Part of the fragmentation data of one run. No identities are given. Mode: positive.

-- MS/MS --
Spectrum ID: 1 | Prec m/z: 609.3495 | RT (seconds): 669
peak_mz | norm. int. %
----- | -----
80.9494 | 9
90.9773 | 11
103.0204 | 11
121.0631 | 9
123.0425 | 9
137.0592 | 20
141.0535 | 11
158.9645 | 18
165.0537 | 9
179.0680 | 9
181.0914 | 12
193.0880 | 21
200.9538 | 100
209.0813 | 22
216.9245 | 26
218.9196 | 14
223.1014 | 12
226.9510 | 13
230.9851 | 8
239.0906 | 11
243.0640 | 9
249.1195 | 12
251.1302 | 10
270.9753 | 9
293.1339 | 9
307.1497 | 8
336.9267 | 14
337.1654 | 10
360.1655 | 11
367.2020 | 10
423.2005 | 9
537.0084 | 9
607.3340 | 11

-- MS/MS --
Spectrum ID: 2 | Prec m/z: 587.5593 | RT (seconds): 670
peak_mz | norm. int. %
----- | -----
80.9506 | 16
123.0443 | 86
125.0212 | 20
137.0562 | 57
138.0632 | 16
140.0440 | 20
153.0524 | 35
158.9655 | 31
163.0760 | 27
177.0879 | 20
181.0490 | 44
191.0332 | 18
195.0997 | 19
197.0834 | 34
200.9530 | 100
208.8928 | 31
209.0797 | 18
216.9256 | 57
221.1153 | 35
226.9512 | 56
237.1089 | 24
252.8872 | 18
253.1051 | 36
255.1183 | 22
257.0761 | 16
267.1245 | 18
323.1488 | 23
472.2346 | 17
531.3699 | 17
585.5026 | 19

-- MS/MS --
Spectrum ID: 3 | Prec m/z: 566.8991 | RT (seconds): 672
peak_mz | norm. int. %
----- | -----
123.0439 | 5
137.0575 | 4
152.0445 | 5
158.9674 | 6
165.0921 | 5
181.0479 | 4
181.0842 | 6
193.0816 | 9
195.1001 | 4
197.0799 | 7
216.9237 | 9
223.0954 | 5
226.9530 | 100
227.9600 | 6
235.1266 | 4
251.1244 | 5
279.1222 | 5
291.1635 | 5
293.1313 | 7
295.1567 | 10
310.8297 | 4
311.1500 | 13
323.1537 | 5
327.3416 | 6
335.1780 | 5
362.9289 | 18
377.1968 | 6
381.1432 | 5
397.1867 | 5
437.2084 | 6
439.2033 | 5
563.3174 | 4
564.3491 | 5
565.2006 | 5
565.2572 | 9
565.3102 | 8

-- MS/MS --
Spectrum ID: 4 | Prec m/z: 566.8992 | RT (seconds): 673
peak_mz | norm. int. %
----- | -----
80.9447 | 5
90.9793 | 4
123.0416 | 14
124.0486 | 6
137.0571 | 10
151.0727 | 6
158.9652 | 9
175.0360 | 4
193.0846 | 6
194.0927 | 4
195.1015 | 7
206.8985 | 4
216.9238 | 6
223.0913 | 5
226.9521 | 100
281.1358 | 6
282.2823 | 5
294.9399 | 7
299.3093 | 11
307.1516 | 8
309.1711 | 6
310.3116 | 4
311.1482 | 5
315.1871 | 5
321.1276 | 5
323.1570 | 5
325.1330 | 5
327.3354 | 5
341.1617 | 6
362.9227 | 20
363.9362 | 5
367.1714 | 5
381.1837 | 5
565.2560 | 6
565.3136 | 8
565.3577 | 8

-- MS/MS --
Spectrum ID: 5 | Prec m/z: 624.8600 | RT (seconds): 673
peak_mz | norm. int. %
----- | -----
216.9216 | 6
226.9532 | 8
477.9823 | 6
540.0057 | 11
622.0286 | 100
623.0343 | 17

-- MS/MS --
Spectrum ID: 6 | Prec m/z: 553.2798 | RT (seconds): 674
peak_mz | norm. int. %
----- | -----
80.9501 | 10
90.9775 | 11
123.0417 | 25
124.0468 | 6
137.0618 | 5
153.0531 | 5
158.9667 | 18
163.0029 | 8
177.0898 | 7
179.0672 | 18
181.0853 | 12
193.0866 | 7
195.1015 | 4
211.0949 | 6
216.9241 | 16
221.1161 | 6
226.9519 | 24
251.1297 | 8
253.1047 | 7
277.1486 | 4
279.1250 | 4
280.1186 | 5
281.1376 | 8
284.1274 | 5
291.1228 | 6
293.1381 | 7
307.1489 | 6
311.1328 | 5
323.1553 | 5
325.1682 | 8
391.2800 | 4
487.2166 | 5
550.6294 | 100
551.2775 | 8
551.6336 | 25

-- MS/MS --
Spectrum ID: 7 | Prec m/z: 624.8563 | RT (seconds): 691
peak_mz | norm. int. %
----- | -----
90.9774 | 5
158.9656 | 4
216.9254 | 8
226.9522 | 19
477.9858 | 8
540.0043 | 16
558.0112 | 6
622.0284 | 100
623.0314 | 23

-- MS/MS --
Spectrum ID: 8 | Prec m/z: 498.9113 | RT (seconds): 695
peak_mz | norm. int. %
----- | -----
90.9765 | 17
123.0425 | 14
137.0564 | 8
158.9654 | 44
179.0687 | 6
181.0857 | 6
193.0855 | 7
193.1217 | 4
195.0996 | 8
197.0782 | 8
225.0750 | 4
226.9535 | 100
227.9541 | 5
237.1086 | 7
251.1279 | 5
253.1069 | 7
311.1449 | 5
367.1791 | 4
496.2646 | 4
497.2340 | 12
497.2803 | 6

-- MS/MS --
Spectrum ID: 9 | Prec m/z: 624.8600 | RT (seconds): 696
peak_mz | norm. int. %
----- | -----
158.9642 | 7
216.9284 | 6
226.9543 | 12
455.9863 | 5
540.0038 | 8
622.0287 | 100
623.0330 | 16

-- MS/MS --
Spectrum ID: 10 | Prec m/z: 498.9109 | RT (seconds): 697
peak_mz | norm. int. %
----- | -----
90.9764 | 14
121.0616 | 5
123.0430 | 17
124.0504 | 5
137.0576 | 4
158.9655 | 59
163.0721 | 5
164.0741 | 5
179.0749 | 4
181.0879 | 7
193.0846 | 5
195.1031 | 9
197.0824 | 7
209.0779 | 5
218.9211 | 4
226.9532 | 100
227.9542 | 11
237.1119 | 11
251.0913 | 4
251.1289 | 12
253.1052 | 14
253.1428 | 9
294.9425 | 4
297.1392 | 4
307.1521 | 4
309.1676 | 8
311.1484 | 13
383.1666 | 4
495.2596 | 4
497.2357 | 12
497.2636 | 12

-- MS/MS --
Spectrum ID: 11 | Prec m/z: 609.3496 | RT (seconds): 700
peak_mz | norm. int. %
----- | -----
64.9796 | 9
90.9764 | 12
121.0649 | 7
123.0438 | 24
132.9830 | 7
151.1526 | 8
165.0520 | 13
179.0783 | 9
181.0832 | 9
197.0834 | 7
200.9531 | 100
205.0502 | 8
206.8941 | 12
209.0754 | 11
216.9218 | 27
218.9229 | 12
226.9533 | 7
231.1020 | 7
237.1121 | 9
269.0822 | 7
271.1150 | 8
295.1535 | 8
323.1403 | 7
335.1908 | 8
337.1616 | 12
349.1573 | 10
351.1768 | 7
393.2178 | 14
471.2215 | 7
479.2345 | 7
606.3604 | 9
607.3107 | 9
607.3755 | 9

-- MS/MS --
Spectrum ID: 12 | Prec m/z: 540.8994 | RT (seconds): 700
peak_mz | norm. int. %
----- | -----
83.0619 | 10
90.9783 | 7
123.0416 | 11
158.9644 | 9
179.0687 | 6
179.1070 | 8
181.0861 | 18
195.0957 | 15
197.0814 | 11
200.9541 | 100
208.8903 | 8
210.8910 | 6
216.9234 | 20
218.9230 | 10
222.1268 | 9
223.0950 | 9
226.9537 | 24
235.1312 | 16
237.1183 | 22
239.0892 | 8
251.1277 | 11
253.1411 | 6
263.0812 | 6
279.1594 | 6
281.1016 | 6
293.1325 | 6
295.1195 | 6
295.1538 | 9
323.1378 | 8
336.9260 | 15
411.1672 | 6
463.2421 | 7
480.2787 | 6
538.2668 | 12
539.2742 | 17
539.3231 | 6

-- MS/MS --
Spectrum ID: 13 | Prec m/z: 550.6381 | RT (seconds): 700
peak_mz | norm. int. %
----- | -----
90.9760 | 35
103.0147 | 41
107.9681 | 44
123.0420 | 86
175.0410 | 34
177.0917 | 41
179.0675 | 47
179.1060 | 58
193.0872 | 60
211.0988 | 41
216.9240 | 89
218.9232 | 62
223.0965 | 35
226.9556 | 71
235.0940 | 75
235.1283 | 72
236.1392 | 33
237.1070 | 68
251.0894 | 34
251.1265 | 36
265.1057 | 100
267.1219 | 41
279.1242 | 38
281.0966 | 36
291.1164 | 36
295.1550 | 51
349.1537 | 40
465.2527 | 46
548.4531 | 45

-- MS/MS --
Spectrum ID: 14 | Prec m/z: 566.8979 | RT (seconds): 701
peak_mz | norm. int. %
----- | -----
82.9459 | 5
90.9784 | 25
121.0632 | 12
123.0418 | 17
139.0729 | 6
149.0579 | 6
158.9652 | 38
164.0872 | 5
177.0890 | 6
205.0877 | 6
207.0638 | 8
216.9287 | 9
217.0823 | 5
226.9531 | 100
235.1283 | 5
237.1141 | 13
238.1093 | 8
249.1089 | 6
251.0878 | 6
251.1303 | 11
279.1557 | 5
282.2819 | 5
284.2973 | 14
289.1407 | 5
307.1193 | 6
307.1545 | 6
311.1467 | 8
311.3017 | 7
335.1794 | 5
381.1939 | 7
397.1818 | 7
564.3644 | 6
564.6079 | 6
565.2858 | 7
565.3702 | 5

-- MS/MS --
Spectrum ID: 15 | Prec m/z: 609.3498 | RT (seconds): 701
peak_mz | norm. int. %
----- | -----
90.9775 | 9
123.0393 | 12
137.0564 | 6
158.9649 | 12
179.0672 | 6
181.0864 | 8
189.0525 | 8
193.0845 | 6
197.0776 | 6
200.9542 | 100
206.0879 | 6
208.8944 | 10
209.0780 | 8
216.9184 | 15
218.9201 | 12
226.9513 | 22
236.1261 | 7
237.1093 | 15
251.1322 | 8
253.1068 | 7
261.1599 | 6
263.1278 | 8
291.1193 | 6
291.1588 | 6
295.1275 | 6
307.1136 | 6
307.1498 | 8
309.1676 | 7
322.1600 | 7
325.1712 | 8
336.9285 | 16
337.1646 | 7
351.1770 | 9
365.1522 | 9
403.1572 | 8
607.3287 | 13

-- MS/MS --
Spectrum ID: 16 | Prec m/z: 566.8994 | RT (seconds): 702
peak_mz | norm. int. %
----- | -----
90.9782 | 16
121.0623 | 9
123.0431 | 10
137.1346 | 6
158.9674 | 26
159.9678 | 7
179.0710 | 5
181.0885 | 8
195.1049 | 4
197.0801 | 6
207.1076 | 7
209.0797 | 5
221.1216 | 7
223.0981 | 5
226.9528 | 100
251.1245 | 11
265.1072 | 9
284.2987 | 7
295.1138 | 5
295.1522 | 4
307.1274 | 5
310.3117 | 10
323.1436 | 6
325.1604 | 5
349.1628 | 5
351.1790 | 6
465.2386 | 5
565.2988 | 8

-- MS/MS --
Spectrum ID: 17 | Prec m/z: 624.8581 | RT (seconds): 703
peak_mz | norm. int. %
----- | -----
216.9220 | 6
226.9520 | 13
540.0076 | 10
622.0292 | 100
623.0278 | 16

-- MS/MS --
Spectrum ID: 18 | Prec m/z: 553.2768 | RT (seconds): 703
peak_mz | norm. int. %
----- | -----
90.9760 | 5
123.0433 | 20
124.0504 | 8
132.9910 | 6
139.0745 | 6
158.9629 | 17
162.9972 | 8
163.0760 | 13
164.0848 | 5
175.0374 | 5
181.0851 | 11
197.0793 | 15
200.9532 | 6
205.1211 | 5
209.0784 | 6
216.9239 | 20
226.9517 | 15
235.0955 | 8
235.1288 | 9
249.1076 | 6
253.1059 | 10
253.1372 | 5
267.1255 | 6
293.1297 | 7
295.1254 | 5
298.3452 | 7
311.1800 | 5
323.1436 | 9
325.1626 | 7
363.1753 | 5
405.2246 | 5
423.2079 | 5
550.6279 | 100
551.2824 | 10
551.6320 | 32
553.2818 | 16

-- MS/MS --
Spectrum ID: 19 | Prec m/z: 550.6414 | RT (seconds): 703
peak_mz | norm. int. %
----- | -----
80.9505 | 39
90.9771 | 70
123.0425 | 86
124.0517 | 35
158.9633 | 41
163.0739 | 67
165.0558 | 33
165.0959 | 40
191.0699 | 38
193.0842 | 34
195.1006 | 38
200.9556 | 33
208.8974 | 62
211.0933 | 51
216.9246 | 100
218.9200 | 52
226.9501 | 48
235.1316 | 32
237.1142 | 38
249.1144 | 60
251.1277 | 43
253.1047 | 45
267.1244 | 54
277.1405 | 46
277.1727 | 37
291.1234 | 35
291.1953 | 31
311.1503 | 30
327.1765 | 31
391.2124 | 33
491.2336 | 40
521.2391 | 40

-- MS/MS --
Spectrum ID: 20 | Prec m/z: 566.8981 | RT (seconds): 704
peak_mz | norm. int. %
----- | -----
80.9487 | 4
90.9793 | 6
132.9884 | 5
158.9655 | 16
181.0830 | 7
193.0823 | 6
197.0834 | 9
200.9516 | 11
209.0812 | 7
216.9242 | 5
221.1164 | 7
223.0955 | 5
226.9534 | 100
249.1095 | 5
253.1041 | 7
265.1022 | 4
279.1265 | 4
294.9438 | 6
311.2959 | 6
362.9288 | 16
375.2629 | 6
430.9122 | 7
441.2074 | 4
564.2906 | 5
564.3862 | 8
564.5870 | 5
565.2195 | 5
565.2914 | 16

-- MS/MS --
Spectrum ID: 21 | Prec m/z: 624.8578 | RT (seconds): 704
peak_mz | norm. int. %
----- | -----
158.9651 | 5
216.9237 | 8
226.9510 | 15
540.0076 | 11
622.0289 | 100
623.0331 | 18

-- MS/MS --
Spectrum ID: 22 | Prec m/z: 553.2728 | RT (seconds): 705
peak_mz | norm. int. %
----- | -----
80.9490 | 8
90.9772 | 6
123.0443 | 22
137.0582 | 7
153.0571 | 5
158.9650 | 8
163.0775 | 6
177.0862 | 4
178.0990 | 5
181.0875 | 4
193.0830 | 5
195.1018 | 11
197.0783 | 7
205.0890 | 4
216.9230 | 12
226.9518 | 14
235.1284 | 6
237.1142 | 11
238.1143 | 9
269.1411 | 4
279.1613 | 6
295.1555 | 4
309.1280 | 11
311.1508 | 12
325.1261 | 5
365.2003 | 5
379.1756 | 5
550.6301 | 100
551.2745 | 5
551.3484 | 4
551.6315 | 49

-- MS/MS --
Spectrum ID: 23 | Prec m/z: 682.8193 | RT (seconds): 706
peak_mz | norm. int. %
----- | -----
123.0427 | 28
132.9897 | 17
158.9663 | 33
164.0800 | 17
179.0648 | 13
216.9245 | 100
221.0754 | 13
226.9515 | 83
237.1103 | 28
241.0861 | 13
274.8949 | 13
288.9462 | 13
293.1444 | 13
311.1482 | 25
318.8669 | 19
323.1460 | 17
327.1488 | 16
342.8691 | 31
344.8647 | 16
351.1745 | 26
352.1729 | 15
352.9004 | 28
354.8942 | 27
362.9288 | 18
369.1814 | 14
381.1871 | 14
410.8632 | 30
412.8537 | 23
420.8871 | 32
437.2248 | 14
478.8481 | 20
480.8404 | 23
499.2469 | 16
551.2712 | 13
679.4398 | 21

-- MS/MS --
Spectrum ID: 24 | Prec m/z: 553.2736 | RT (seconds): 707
peak_mz | norm. int. %
----- | -----
80.9488 | 16
83.0612 | 11
90.9777 | 19
123.0432 | 22
137.0582 | 15
147.0029 | 5
158.9649 | 28
179.0684 | 5
179.1052 | 8
181.0833 | 12
193.0809 | 5
197.0825 | 8
209.0811 | 6
211.0941 | 5
216.9250 | 13
218.9229 | 5
223.0946 | 9
224.0946 | 4
226.9534 | 23
235.1322 | 10
237.1144 | 6
238.1225 | 5
251.1305 | 8
267.1214 | 7
278.1418 | 6
279.1273 | 5
296.1607 | 5
299.1158 | 8
310.9178 | 5
323.1452 | 5
336.1892 | 5
393.1563 | 4
451.2179 | 4
550.6294 | 100
551.3177 | 8
551.6335 | 34

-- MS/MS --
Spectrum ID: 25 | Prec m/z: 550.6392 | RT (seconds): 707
peak_mz | norm. int. %
----- | -----
90.9775 | 8
121.0637 | 11
123.0431 | 7
132.9849 | 5
153.0508 | 4
158.9653 | 10
163.0002 | 6
193.0836 | 9
197.0768 | 4
216.9252 | 15
218.9207 | 5
226.9537 | 8
237.1062 | 5
280.9991 | 4
293.1410 | 4
309.1377 | 4
323.1495 | 5
379.2765 | 8
391.2123 | 4
414.2249 | 4
425.2167 | 4
443.2349 | 5
465.2384 | 4
490.3191 | 4
550.6316 | 100

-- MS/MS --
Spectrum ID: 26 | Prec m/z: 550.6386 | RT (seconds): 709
peak_mz | norm. int. %
----- | -----
80.9482 | 36
90.9775 | 69
123.0412 | 22
149.0973 | 25
177.0912 | 26
195.1047 | 43
206.0956 | 23
207.0992 | 20
208.8913 | 20
216.9235 | 100
218.9200 | 41
223.0943 | 29
226.9588 | 31
235.1319 | 20
237.1132 | 20
249.1127 | 25
251.1224 | 20
263.1631 | 23
271.1302 | 20
280.9979 | 24
292.1663 | 21
293.1368 | 20
293.1702 | 37
319.2009 | 32
323.1440 | 31
325.1223 | 26
351.1880 | 22
407.2068 | 24
483.2214 | 27

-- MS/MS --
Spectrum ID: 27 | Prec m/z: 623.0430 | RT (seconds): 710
peak_mz | norm. int. %
----- | -----
90.9770 | 14
123.0447 | 16
124.0517 | 8
158.9660 | 42
181.0844 | 10
195.0996 | 9
200.9545 | 27
209.0782 | 16
216.9232 | 68
218.9237 | 12
219.1023 | 9
226.9531 | 97
237.1113 | 13
261.0675 | 10
279.1225 | 9
283.1169 | 9
295.1494 | 13
308.9437 | 9
323.1462 | 14
325.1656 | 9
365.1915 | 9
393.9668 | 8
403.1330 | 8
413.9842 | 10
415.9722 | 20
420.8991 | 10
455.9922 | 21
457.9770 | 9
475.9969 | 12
477.9956 | 31
540.0058 | 100
541.0059 | 11
558.0137 | 27
559.0095 | 9
621.3428 | 9
621.4276 | 18

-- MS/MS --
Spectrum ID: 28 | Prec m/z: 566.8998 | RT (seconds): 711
peak_mz | norm. int. %
----- | -----
90.9784 | 26
125.0225 | 6
158.9650 | 42
163.0719 | 8
165.0509 | 5
195.1021 | 6
216.9214 | 8
223.0778 | 5
223.1088 | 7
226.9525 | 100
232.0752 | 6
237.1121 | 6
239.0908 | 5
251.1254 | 10
253.1060 | 7
267.1282 | 7
284.2974 | 5
293.1739 | 6
295.1548 | 9
309.1266 | 5
311.2947 | 6
361.1987 | 6
421.2243 | 7
453.2759 | 6
565.2936 | 7

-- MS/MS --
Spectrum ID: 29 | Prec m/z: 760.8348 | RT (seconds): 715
peak_mz | norm. int. %
----- | -----
123.0413 | 16
124.0480 | 11
131.0850 | 5
132.9888 | 10
137.0613 | 8
158.9651 | 13
193.0848 | 5
193.1174 | 6
209.0819 | 6
211.0975 | 10
216.9253 | 39
218.9225 | 12
226.9530 | 100
237.1116 | 6
267.1168 | 6
271.1208 | 6
294.9389 | 6
300.9902 | 8
352.9021 | 29
354.8946 | 16
362.9247 | 10
420.8829 | 27
420.9774 | 5
422.8876 | 17
430.9171 | 6
483.2581 | 6
488.8805 | 7
510.7987 | 6
757.5187 | 8
757.6377 | 7
758.3415 | 6
758.3875 | 6
758.5990 | 7

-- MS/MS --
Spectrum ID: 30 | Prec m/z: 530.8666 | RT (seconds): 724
peak_mz | norm. int. %
----- | -----
64.9782 | 12
80.9479 | 8
90.9773 | 43
121.0636 | 7
123.0428 | 36
132.9888 | 8
137.0590 | 21
151.0731 | 6
158.9651 | 49
179.0680 | 9
181.0841 | 13
190.9259 | 17
191.0303 | 9
192.9211 | 6
193.0873 | 7
195.0989 | 11
197.0783 | 20
200.9539 | 100
205.0445 | 6
208.8915 | 9
209.0787 | 15
211.0948 | 9
216.9239 | 14
223.0962 | 6
226.9535 | 54
237.1092 | 11
251.1279 | 7
253.1065 | 6
255.1216 | 8
271.1164 | 10
283.1177 | 7
311.1511 | 7
327.1443 | 8
473.4028 | 6
529.2727 | 8
529.3267 | 7

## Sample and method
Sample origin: Homo sapiens
Mass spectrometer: maXis
Preparation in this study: Stool extracted overnight at 4 C in 70% methanol with sulfamethoxazole standard, diluted 1:4; Kinetex C18 UPLC, Bruker maxis qTOF, positive mode, data-dependent MS2.
Sample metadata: material: feces; clinical group: Crohn's disease
Study: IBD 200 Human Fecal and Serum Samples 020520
